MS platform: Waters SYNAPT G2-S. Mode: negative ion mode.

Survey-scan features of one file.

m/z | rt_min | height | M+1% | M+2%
387.197 | 6.15 | 5.6e3 | - | -
383.148 | 6.15 | 5.3e3 | - | -
431.222 | 6.15 | 2.6e3 | 18 | -
403.191 | 6.15 | 2.3e3 | 22 | -
499.207 | 6.15 | 1.8e3 | - | -
409.180 | 6.15 | 1.7e3 | - | -
399.159 | 6.15 | 1.6e3 | - | -
403.155 | 6.15 | 9.7e2 | - | -
539.240 | 6.21 | 5.0e5 | 26 | -
403.097 | 6.21 | 1.3e5 | - | -
607.225 | 6.21 | 2.8e4 | - | -
201.112 | 6.21 | 1.5e4 | - | -
431.185 | 6.21 | 8.3e3 | 25 | -
223.094 | 6.21 | 4.8e3 | - | -
527.276 | 6.21 | 4.4e3 | 31 | -
561.221 | 6.21 | 3.5e3 | - | -
246.073 | 6.21 | 2.0e3 | 39 | -
183.102 | 6.21 | 1.6e3 | - | -
447.216 | 6.21 | 1.6e3 | 34 | -
165.978 | 6.27 | 3.1e4 | - | -
462.169 | 6.27 | 1.8e4 | 24 | -
425.175 | 6.27 | 1.2e4 | - | -
213.112 | 6.27 | 8.5e3 | - | -
513.261 | 6.27 | 6.0e3 | - | -
235.093 | 6.27 | 3.8e3 | - | -
411.159 | 6.27 | 3.2e3 | - | -
389.176 | 6.27 | 3.1e3 | 27 | -
267.122 | 6.27 | 2.7e3 | - | -
287.184 | 6.27 | 2.4e3 | - | -
503.239 | 6.27 | 1.8e3 | - | -
525.188 | 6.27 | 1.8e3 | - | -
548.297 | 6.27 | 1.5e3 | - | -
433.200 | 6.35 | 3.0e4 | 22 | -
273.168 | 6.35 | 8.8e3 | - | -
455.182 | 6.35 | 7.5e3 | 17 | -
441.169 | 6.35 | 3.6e3 | - | -
327.141 | 6.35 | 3.4e3 | - | -
269.173 | 6.35 | 2.9e3 | - | -
271.188 | 6.35 | 2.0e3 | - | -
341.118 | 6.35 | 1.9e3 | - | -
